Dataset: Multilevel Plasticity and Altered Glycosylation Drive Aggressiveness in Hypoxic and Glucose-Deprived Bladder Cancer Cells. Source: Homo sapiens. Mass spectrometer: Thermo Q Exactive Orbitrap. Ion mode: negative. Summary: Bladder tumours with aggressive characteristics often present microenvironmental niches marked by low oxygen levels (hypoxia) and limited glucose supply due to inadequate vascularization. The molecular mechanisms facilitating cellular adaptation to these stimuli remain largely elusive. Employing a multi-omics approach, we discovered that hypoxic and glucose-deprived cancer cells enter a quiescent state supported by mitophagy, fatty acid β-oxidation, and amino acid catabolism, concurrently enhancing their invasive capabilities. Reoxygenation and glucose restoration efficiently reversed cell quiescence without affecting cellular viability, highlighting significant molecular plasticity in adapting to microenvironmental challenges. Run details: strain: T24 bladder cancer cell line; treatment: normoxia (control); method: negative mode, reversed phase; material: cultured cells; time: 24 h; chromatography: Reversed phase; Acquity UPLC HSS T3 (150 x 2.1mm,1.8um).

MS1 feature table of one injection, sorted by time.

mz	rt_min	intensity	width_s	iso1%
235.9597	15.57	7.4e5	6	-
336.8596	15.57	7.1e5	10	-
154.9737	15.59	1.2e7	5	2
188.9330	15.59	1.7e6	10	-
126.9785	15.59	1.5e6	5	-
144.9427	15.59	1.1e6	12	-
472.8353	15.59	8.8e5	9	-
180.9732	15.61	2.9e7	7	3
308.8650	15.61	4.2e6	18	-
148.9667	15.61	1.2e6	10	-
230.9565	15.63	3.3e6	8	-
108.9878	15.63	1.3e6	9	-
124.9829	15.63	1.1e6	8	-
178.9776	15.67	1.8e8	19	4
150.9824	15.67	6.4e7	19	3
206.9729	15.67	1.8e7	15	5
228.9607	15.67	1.2e7	18	-
132.8672	15.67	8.5e6	15	-
134.8647	15.67	8.4e6	9	-
134.9873	15.67	4.5e6	19	-
210.9623	15.67	4.1e6	14	-
106.9922	15.67	3.4e6	19	-
256.9560	15.67	2.7e6	18	-
136.8625	15.67	2.4e6	15	-
306.9457	15.67	1.8e6	10	-
122.9872	15.67	1.7e6	14	-
238.9576	15.67	1.5e6	14	-
318.8962	15.67	1.3e6	13	-
182.9669	15.67	1.3e6	9	-
334.9407	15.67	7.3e5	9	-
252.9467	15.69	2.0e6	17	-
210.9499	15.69	1.2e6	18	-
200.9654	15.69	9.6e5	17	-
126.8803	15.69	9.5e5	15	-
298.8362	15.69	7.8e5	21	16
217.9890	15.71	8.6e6	11	5
189.9937	15.71	5.3e6	11	5
250.9084	15.74	3.4e6	18	3
182.9545	15.74	1.4e6	18	-
160.8416	15.74	8.1e5	14	-
